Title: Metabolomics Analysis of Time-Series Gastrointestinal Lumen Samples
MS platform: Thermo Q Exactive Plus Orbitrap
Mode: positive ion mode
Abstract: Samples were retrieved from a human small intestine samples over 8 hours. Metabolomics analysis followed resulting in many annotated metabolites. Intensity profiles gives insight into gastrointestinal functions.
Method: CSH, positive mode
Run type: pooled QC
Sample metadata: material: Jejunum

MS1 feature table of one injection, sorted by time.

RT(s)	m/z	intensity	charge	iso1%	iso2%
69	485.2897	2.9e5	1	29	-
69	242.2853	1.6e5	-	-	-
69	769.3624	1.4e5	-	-	-
69	136.0829	1.4e5	-	-	-
70	724.4518	1.7e5	-	-	-
70	196.1809	1.6e5	-	-	-
70	180.1602	1.3e5	-	-	-
70	374.3283	1.3e5	-	-	-
71	318.3017	5.9e5	1	16	-
71	416.3387	4.4e5	1	27	-
71	393.2627	4.4e5	1	32	-
71	340.2858	3.7e5	-	-	-
71	1220.7102	2.7e5	1	56	-
71	130.0829	7.8e5	-	-	-
71	466.2948	6.6e5	1	21	-
71	269.2487	6.1e5	1	19	-
71	130.0860	5.2e5	-	-	-
71	558.2977	5.1e5	1	26	-
71	610.3123	4.4e5	1	23	-
71	214.0298	2.6e5	1	17	-
71	314.3066	2.4e5	-	-	-
71	277.2173	2.4e5	-	-	-
71	508.3422	2.2e5	-	-	-
71	604.2951	2.2e5	1	47	-
71	130.3337	2.1e5	-	-	-
71	214.0714	1.7e5	-	-	-
71	600.2837	1.5e5	-	-	-
71	130.3368	1.5e5	-	-	-
71	371.2807	1.4e5	-	-	-
71	678.2994	1.3e5	-	-	-
71	578.3955	1.3e5	-	-	-
72	1061.6592	4.3e5	1	58	-
72	142.0044	2.9e5	-	-	-
72	538.4602	1.8e5	-	-	-
72	740.2691	1.4e5	-	-	-
73	500.2771	1.4e5	-	-	-
73	214.1161	1.3e5	-	-	-
74	149.0240	8.7e5	1	10	-
74	214.0336	4.9e5	-	-	-
74	546.4026	1.8e5	1	41	-
74	399.2524	1.7e5	-	-	-
74	442.3546	1.6e5	-	-	-
74	324.2183	7.0e5	1	19	-
74	279.1603	6.4e5	1	19	-
74	301.1421	3.9e5	-	-	-
74	502.3758	2.7e5	1	38	-
74	458.3498	2.3e5	1	30	-
74	188.0554	1.7e5	-	-	-
74	196.1621	1.3e5	-	-	-
74	472.3442	1.3e5	1	26	-
75	258.2803	5.0e5	1	18	-
75	295.2281	4.9e5	1	24	-
75	269.2099	4.2e5	1	18	-
75	220.9353	2.9e5	-	-	-
75	214.1095	2.2e5	-	-	-
75	316.3224	2.1e5	-	-	-
75	198.1786	1.9e5	-	-	-
75	576.4132	1.3e5	-	-	-
76	264.2545	8.5e5	1	14	-
76	214.1493	4.8e5	1	10	-
76	413.3503	4.5e5	1	26	-
76	570.3583	4.3e5	1	36	-
76	308.2807	3.9e5	1	18	-
76	336.3120	1.9e5	-	-	-
76	532.3866	1.2e5	-	-	-
76	291.2541	4.3e5	-	-	-
76	352.3071	1.5e5	-	-	-
77	568.3400	5.0e5	1	26	-
77	332.3325	2.5e5	1	15	-
77	672.4194	1.4e5	1	25	-
78	167.1550	1.7e5	-	-	-
78	488.2768	5.9e5	1	26	-
78	510.2585	3.5e5	1	28	-
78	214.1448	3.4e5	-	-	-
78	298.3479	2.8e5	1	14	-
78	214.1131	1.4e5	-	-	-
78	580.2945	1.3e5	-	-	-
79	300.2910	8.1e5	1	23	-
79	124.0829	2.6e5	-	-	-
79	187.0624	2.4e5	-	-	-
79	586.3114	2.2e5	1	36	-
79	534.2975	1.7e5	-	-	-
79	184.0744	1.7e5	-	-	-
79	124.0866	1.4e5	-	-	-
79	282.2803	3.6e5	1	19	-
79	322.2730	3.1e5	1	36	-
79	196.1804	1.4e5	-	-	-
79	351.2747	1.3e5	-	-	-
80	471.3809	1.9e5	1	29	-
80	214.0713	1.8e5	-	-	-
81	384.3124	8.8e5	1	19	-
81	488.3603	2.9e5	1	39	-
81	394.3308	2.9e5	1	24	-
81	312.2546	2.8e5	-	-	-
81	317.2099	2.3e5	-	-	-
81	226.9522	2.2e5	-	-	-
81	383.2807	2.2e5	-	-	-
81	616.3481	2.1e5	1	35	-
81	417.4067	1.9e5	-	-	-
81	454.2946	1.3e5	-	-	-
81	444.3337	7.8e5	1	33	-
81	428.3388	4.3e5	1	28	-
81	372.3487	3.5e5	1	22	-
81	361.2363	1.4e5	-	-	-
81	228.1058	1.3e5	-	-	-
81	227.1285	1.2e5	-	-	-
81	278.8944	1.8e5	-	-	-
81	472.3653	1.8e5	1	15	-
82	356.9106	2.0e5	-	-	-
82	288.9233	4.6e5	-	-	-
82	214.0311	4.0e5	-	-	-
82	214.1096	1.6e5	-	-	-
83	343.3333	1.7e5	-	-	-
83	196.1813	1.4e5	-	-	-
84	214.1458	5.3e5	-	-	-
84	332.3325	5.1e5	1	29	-
84	568.3400	3.8e5	1	35	-
84	142.0044	3.4e5	-	-	-
84	368.2809	2.4e5	-	-	-
84	555.2956	2.3e5	-	-	-
85	263.2381	4.3e5	1	15	-
85	570.3589	4.2e5	-	-	-
85	672.4183	3.8e5	-	-	-
85	129.5786	3.3e5	-	-	-
85	499.3280	2.3e5	-	-	-
85	129.5812	2.1e5	-	-	-
85	576.2818	1.6e5	-	-	-
85	245.2276	1.5e5	-	-	-
85	766.9942	8.5e5	-	-	-
85	580.2942	5.9e5	-	-	-
85	1048.1547	2.9e5	-	-	-
85	1082.6471	2.0e5	-	-	-
86	762.9822	7.9e5	-	-	-
86	1002.6685	6.3e5	2	113	-
86	1015.1633	4.4e5	-	-	-
86	357.3012	1.8e5	-	-	-
86	1509.4928	4.3e5	2	240	-
86	526.3065	1.7e5	-	-	-
86	231.1239	1.6e5	-	-	-
87	1018.6377	5.3e5	2	111	-
87	942.6852	5.0e5	-	-	-
87	1292.8141	4.5e5	-	-	-
87	124.5844	4.3e5	-	-	-
87	124.5870	2.9e5	-	-	-
87	1048.6566	2.4e5	-	-	-
87	247.9150	2.3e5	-	-	-
87	125.0003	2.1e5	-	-	-
87	767.4962	2.0e5	-	-	-
87	247.9215	2.0e5	-	-	-
87	1010.6510	8.2e5	2	113	-
87	763.4844	7.7e5	2	52	-
87	1258.3169	7.5e5	2	85	-
87	1044.6439	6.4e5	2	87	-
87	499.3041	6.3e5	-	-	-
87	599.4427	4.5e5	-	-	-
87	158.0312	2.7e5	-	-	-
87	1295.8166	2.4e5	-	-	-
87	796.9757	3.1e5	2	60	-
87	523.3401	2.3e5	-	-	-
87	130.5895	2.3e5	-	-	-
87	412.3081	1.7e5	-	-	-
88	214.1062	3.7e5	-	-	-
88	231.1103	1.8e5	-	-	-
88	518.8239	1.5e5	-	-	-
88	540.3801	4.1e5	-	-	-
88	778.9983	3.7e5	-	-	-
88	130.5869	3.5e5	-	-	-
89	302.3066	3.4e5	-	-	-
89	535.3013	2.1e5	-	-	-
89	214.0715	2.1e5	-	-	-
89	476.2767	1.7e5	-	-	-
89	508.3423	1.6e5	-	-	-
90	135.1021	5.8e5	-	-	-
90	654.2990	2.0e5	-	-	-
90	554.3959	1.5e5	-	-	-
90	236.1686	1.4e5	-	-	-
90	576.2827	2.2e5	-	-	-
90	510.2769	1.4e5	-	-	-
91	581.2982	1.3e5	-	-	-
91	279.2331	6.5e5	1	21	-
91	355.2859	3.2e5	-	-	-
91	562.3975	2.1e5	1	40	-
91	572.3739	1.9e5	-	-	-
91	263.2381	1.8e5	-	-	-
91	480.3104	1.8e5	-	-	-
91	319.2259	1.7e5	-	-	-
91	180.1027	1.3e5	-	-	-
91	214.0748	3.7e5	-	-	-
91	187.0583	1.6e5	-	-	-
91	435.2734	1.4e5	-	-	-
92	224.2017	1.7e5	-	-	-
92	447.3488	1.2e5	-	-	-
93	436.3440	1.8e5	1	26	-
94	352.2473	2.6e5	-	-	-
94	170.1182	1.7e5	-	-	-
94	350.2557	1.4e5	-	-	-
94	583.3265	1.4e5	-	-	-
94	698.4351	4.7e5	1	47	-
94	448.2924	4.4e5	1	30	-
94	703.3910	2.9e5	1	53	-
94	403.2342	2.5e5	-	-	-
94	400.3336	2.3e5	-	-	-
95	425.2160	2.2e5	-	-	-
95	198.1968	1.2e5	-	-	-
95	560.3132	5.6e5	-	-	-
95	606.3110	2.4e5	1	48	-
96	130.5868	7.6e5	-	-	-
96	130.5900	5.0e5	-	-	-
96	1065.6912	4.7e5	1	64	-
96	214.1061	3.2e5	-	-	-
96	680.3153	2.4e5	-	-	-
96	602.2981	2.2e5	-	-	-
96	130.8377	2.1e5	-	-	-
96	167.1549	1.6e5	-	-	-
96	130.8407	1.3e5	-	-	-
96	541.3311	1.3e5	-	-	-
96	612.3273	5.7e5	1	43	-
96	634.4549	4.5e5	1	29	-
96	411.3235	1.9e5	-	-	-
96	742.2853	1.7e5	-	-	-
96	678.4818	1.5e5	-	-	-
97	377.2578	1.7e5	-	-	-
97	396.3488	2.8e5	-	-	-
97	304.1800	2.5e5	-	-	-
97	214.1094	2.4e5	-	-	-
97	424.3436	1.9e5	-	-	-
98	548.3729	8.0e5	1	36	-
98	214.1495	5.7e5	-	-	-
98	410.3648	5.3e5	-	-	-
98	340.2861	2.9e5	-	-	-
98	291.2331	2.4e5	-	-	-
98	147.0810	2.2e5	-	-	-
98	159.0273	1.7e5	-	-	-
98	528.4275	7.8e5	1	19	-
98	639.4621	7.7e5	1	41	-
98	507.3309	7.1e5	-	-	-
98	526.3161	6.2e5	-	-	-
98	428.3386	5.6e5	-	-	-
98	347.1998	5.5e5	-	-	-
98	391.2263	5.2e5	-	-	-
98	542.4445	5.0e5	-	-	-
98	412.3438	3.5e5	-	-	-
98	125.5915	3.0e5	-	-	-
98	514.4120	2.7e5	-	-	-
98	472.3647	2.7e5	-	-	-
98	435.2528	2.4e5	-	-	-
98	125.5941	1.5e5	-	-	-
98	209.1183	1.4e5	-	-	-
98	485.3480	1.3e5	-	-	-
99	165.0917	8.8e5	-	-	-
99	198.1775	3.0e5	-	-	-
99	382.3332	1.4e5	-	-	-
99	396.3128	1.4e5	-	-	-
99	214.0354	4.8e5	-	-	-
99	135.1021	6.0e5	-	-	-
100	480.3464	3.5e5	-	-	-
100	144.9828	2.4e5	-	-	-
100	151.0972	2.2e5	-	-	-
100	299.2593	1.8e5	-	-	-
100	214.0679	1.5e5	-	-	-
100	527.3190	1.5e5	-	-	-
101	214.0810	7.7e5	-	-	-
101	214.0317	5.5e5	-	-	-
101	352.2471	2.4e5	-	-	-
101	196.1808	1.6e5	-	-	-
102	139.1235	5.7e5	-	-	-
102	325.2362	4.3e5	-	-	-
102	214.0714	2.4e5	-	-	-
102	188.1288	1.3e5	-	-	-
102	214.1468	5.2e5	-	-	-
102	438.2997	4.3e5	1	27	-
102	532.3395	2.7e5	-	-	-
103	482.3626	8.5e5	1	31	-
103	502.3420	2.2e5	1	33	-
103	214.1097	2.1e5	-	-	-
103	295.1738	1.4e5	-	-	-
103	457.2822	1.3e5	-	-	-
103	135.1021	5.7e5	1	6	-
104	284.3324	6.3e5	1	21	-
104	391.2261	4.4e5	1	25	-
104	188.0553	1.8e5	-	-	-
104	491.2940	1.8e5	-	-	-
104	216.9236	1.3e5	-	-	-
104	180.1026	1.2e5	-	-	-
106	146.9809	1.3e5	-	-	-
107	135.1021	5.7e5	-	-	-
107	441.3213	2.3e5	1	31	-
108	131.1629	2.2e5	-	-	-
108	325.2363	5.8e5	1	15	-
108	127.5868	5.3e5	-	-	-
108	402.3594	5.3e5	1	26	-
108	600.3272	4.0e5	1	33	-
108	127.5898	3.4e5	-	-	-
108	307.2282	2.1e5	-	-	-
108	548.3142	2.0e5	1	40	-
108	594.3101	1.9e5	-	-	-
108	127.8376	1.5e5	-	-	-
108	510.5647	1.5e5	-	-	-
108	668.3151	1.4e5	-	-	-
108	303.2542	1.3e5	-	-	-
109	346.2733	3.9e5	1	22	-
109	369.3492	3.0e5	1	27	-
109	477.3555	2.1e5	1	41	-
109	590.2980	1.9e5	-	-	-
109	304.3010	1.7e5	-	-	-
109	228.1970	1.3e5	-	-	-
109	506.3627	1.3e5	-	-	-
110	166.0982	1.3e5	-	-	-
110	196.1797	1.7e5	-	-	-
111	468.3107	4.5e5	1	26	-
111	298.3480	2.5e5	1	22	-
111	456.3702	7.5e5	1	31	-
111	516.3915	4.9e5	1	31	-
111	345.2413	3.6e5	-	-	-
111	389.2679	3.6e5	1	22	-
111	411.3117	2.4e5	-	-	-
111	500.3968	2.4e5	1	28	-
111	560.4181	1.6e5	1	44	-
111	369.3209	1.2e5	-	-	-
112	351.2518	3.6e5	1	24	-
112	464.3153	1.5e5	-	-	-
113	340.2861	4.7e5	1	24	-
113	368.3174	4.6e5	-	-	-
113	508.3786	3.6e5	1	26	-
113	357.3012	2.6e5	1	25	-
113	187.0583	1.6e5	-	-	-
113	498.4174	1.2e5	-	-	-
113	326.3795	8.2e5	1	22	-
113	541.3371	6.2e5	1	28	5
113	536.3818	6.1e5	1	31	-
113	454.3904	1.3e5	-	-	-
114	139.1236	5.7e5	-	-	-
114	309.2439	2.8e5	1	12	-
114	433.2942	2.1e5	1	32	-
114	135.0810	1.9e5	-	-	-
114	453.3816	1.8e5	-	-	-
114	600.4707	1.4e5	-	-	-
115	311.2958	1.4e5	-	-	-
115	556.4442	1.4e5	-	-	-
116	278.8944	2.1e5	-	-	-
116	512.4174	1.9e5	1	32	-
116	468.3914	2.5e5	1	29	-
116	425.2681	1.2e5	-	-	-
117	424.3651	3.2e5	1	16	-
117	275.2593	1.8e5	-	-	-
117	336.3276	1.4e5	-	-	-
117	252.0468	1.3e5	-	-	-
117	530.3500	4.6e5	1	31	-
117	380.3388	2.6e5	1	24	-
117	131.1629	2.3e5	-	-	-
117	356.9109	2.3e5	-	-	-
117	342.3382	2.3e5	-	-	-
117	502.3183	2.1e5	1	37	-
117	320.3175	1.4e5	-	-	-
118	336.3123	1.5e5	-	-	-
118	141.1392	1.3e5	-	-	-
118	196.1599	1.3e5	-	-	-
119	367.2262	1.4e5	-	-	-
119	441.3815	1.4e5	-	-	-
120	415.3910	2.1e5	1	31	-
120	214.0291	2.0e5	-	-	-
120	214.1499	4.7e5	-	-	-
120	213.2284	1.3e5	-	-	-
120	214.9578	1.2e5	-	-	-
121	420.3123	1.9e5	1	33	-
121	425.2679	4.7e5	1	25	-
122	546.3555	1.8e5	-	-	-
122	135.1021	6.2e5	-	-	-
122	536.3814	2.1e5	1	29	-
122	541.3370	1.8e5	1	18	-
122	196.1621	1.4e5	-	-	-
123	214.0810	7.9e5	-	-	-
123	214.0714	2.1e5	-	-	-
123	401.2681	1.2e5	-	-	-
124	220.9353	3.2e5	-	-	-
124	360.3640	2.1e5	1	14	-
125	346.8822	1.4e5	-	-	-
125	288.9233	5.6e5	-	-	-
125	644.3802	1.8e5	1	42	-
125	216.9237	1.5e5	-	-	-
125	352.3226	1.4e5	-	-	-
125	339.2521	1.4e5	-	-	-
126	403.3548	4.3e5	1	19	-
126	482.3260	1.7e5	1	11	-
126	228.1971	1.4e5	-	-	-
126	380.2785	1.4e5	-	-	-
126	393.2420	4.7e5	1	26	-
126	400.3439	1.5e5	-	-	-
126	142.9968	2.2e5	-	-	-
126	575.2145	2.1e5	1	27	-
126	734.5779	1.6e5	-	-	-
126	761.6156	1.6e5	-	-	-
127	762.6096	8.0e5	1	56	17
127	214.0342	5.0e5	-	-	-
127	507.2263	3.7e5	1	28	-
127	439.2384	3.4e5	1	28	-
127	214.1445	3.1e5	-	-	-
127	158.0308	2.2e5	-	-	-
127	445.2556	1.4e5	-	-	-
127	372.3123	8.3e5	1	18	-
